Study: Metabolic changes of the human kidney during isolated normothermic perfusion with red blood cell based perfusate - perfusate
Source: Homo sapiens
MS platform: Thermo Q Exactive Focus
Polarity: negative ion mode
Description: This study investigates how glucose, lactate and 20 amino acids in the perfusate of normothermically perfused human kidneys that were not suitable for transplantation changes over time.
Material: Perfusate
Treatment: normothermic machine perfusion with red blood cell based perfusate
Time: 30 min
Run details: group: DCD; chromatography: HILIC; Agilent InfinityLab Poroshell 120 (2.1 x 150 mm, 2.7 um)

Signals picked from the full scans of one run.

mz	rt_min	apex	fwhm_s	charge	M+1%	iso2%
221.066	11.39	5.5e4	22	-	-	-
125.900	11.39	3.7e4	5	-	-	-
156.005	11.39	1.0e5	198	-	-	-
167.983	11.39	7.0e4	35	-	-	-
122.033	11.39	3.9e4	3	-	-	-
119.071	11.39	3.1e4	3	-	-	-
316.116	11.40	8.6e4	10	-	-	-
566.158	11.40	7.4e4	7	-	-	-
862.271	11.40	5.9e4	8	1	36	-
110.985	11.41	8.0e4	15	-	-	-
539.139	11.41	4.8e4	8	-	-	-
95.980	11.42	8.0e4	34	-	-	-
119.069	11.42	5.1e4	6	-	-	-
190.036	11.42	5.1e4	12	-	-	-
585.164	11.42	4.3e4	11	-	-	-
331.115	11.42	3.5e4	7	-	-	-
506.170	11.42	3.1e4	10	-	-	-
184.994	11.43	4.5e4	33	-	-	-
76.970	11.44	4.7e4	24	-	-	-
147.946	11.44	3.2e4	29	-	-	-
98.972	11.45	1.6e5	19	-	-	-
373.065	11.45	8.5e4	10	-	-	-
202.036	11.45	8.4e4	16	-	-	-
214.049	11.45	6.5e4	12	-	-	-
371.083	11.45	5.9e4	15	-	-	-
210.992	11.45	5.7e4	11	-	-	-
228.877	11.45	5.0e4	20	-	-	-
245.015	11.45	4.4e4	32	-	-	-
125.900	11.45	4.1e4	6	-	-	-
615.175	11.45	3.5e4	27	-	-	-
196.976	11.47	2.6e5	10	-	-	-
225.008	11.47	3.9e4	13	-	-	-
431.016	11.47	3.8e4	7	-	-	-
576.190	11.47	4.6e4	9	-	-	-
386.050	11.48	1.4e5	10	-	-	-
427.007	11.48	5.8e4	11	-	-	-
216.854	11.48	2.2e5	5	-	-	-
271.094	11.48	1.5e5	10	1	14	-
158.993	11.48	1.4e5	12	-	-	-
140.986	11.48	4.9e4	5	-	-	-
189.088	11.48	4.5e4	8	-	-	-
176.064	11.49	4.3e4	19	-	-	-
210.910	11.49	3.8e4	9	-	-	-
311.086	11.50	5.8e4	9	-	-	-
194.915	11.50	4.9e4	12	-	-	-
217.854	11.50	4.9e4	6	-	-	-
167.057	11.50	1.2e5	34	-	-	-
159.077	11.52	4.0e4	3	-	-	-
723.199	11.52	6.4e4	11	1	32	-
96.986	11.52	3.4e4	9	-	-	-
290.088	11.53	1.9e5	10	-	-	-
388.084	11.53	4.6e4	8	-	-	-
275.872	11.53	3.3e4	5	-	-	-
122.033	11.53	3.3e4	6	-	-	-
246.950	11.54	7.5e4	8	-	-	-
119.070	11.54	4.8e4	7	-	-	-
125.900	11.54	4.1e4	5	-	-	-
100.986	11.55	5.9e4	23	-	-	-
176.984	11.55	5.4e4	25	-	-	-
159.965	11.55	3.9e4	8	-	-	-
232.999	11.55	3.7e4	11	-	-	-
464.022	11.55	3.4e4	6	-	-	-
254.913	11.55	2.1e5	4	-	-	-
197.895	11.55	1.9e5	6	1	13	-
274.872	11.55	1.8e5	6	-	-	-
98.974	11.55	9.8e4	11	-	-	-
216.928	11.55	9.2e4	6	-	-	-
315.041	11.55	8.0e4	28	-	-	-
195.906	11.55	7.9e4	8	-	-	-
162.041	11.55	6.3e4	13	-	-	-
238.918	11.55	4.5e4	4	-	-	-
270.878	11.55	4.0e4	8	-	-	-
272.876	11.55	4.0e4	7	-	-	-
314.880	11.55	3.8e4	4	-	-	-
159.077	11.55	3.8e4	3	-	-	-
306.083	11.55	3.7e4	9	-	-	-
189.004	11.55	3.6e4	13	-	-	-
439.086	11.55	3.6e4	12	-	-	-
384.056	11.56	3.6e4	12	-	-	-
292.923	11.57	1.1e5	5	-	-	-
178.952	11.57	9.8e4	5	-	-	-
178.884	11.57	5.0e4	6	-	-	-
258.877	11.57	3.4e4	4	-	-	-
389.050	11.57	7.1e4	2	-	-	-
198.893	11.57	5.3e4	4	-	-	-
181.900	11.57	5.2e4	5	-	-	-
203.020	11.57	3.2e4	6	-	-	-
209.030	11.58	6.5e4	16	-	-	-
140.986	11.58	5.0e4	6	-	-	-
125.900	11.58	4.3e4	5	-	-	-
175.946	11.58	4.2e4	9	-	-	-
186.965	11.58	3.8e4	4	-	-	-
203.916	11.58	3.7e4	5	-	-	-
314.890	11.58	1.3e5	2	-	-	-
234.933	11.59	1.4e5	3	-	-	-
386.039	11.59	1.1e5	4	-	-	-
314.899	11.59	9.1e4	6	-	-	-
259.022	11.59	8.3e4	13	-	-	-
147.030	11.61	2.5e5	7	-	-	-
370.910	11.62	1.7e5	6	-	-	-
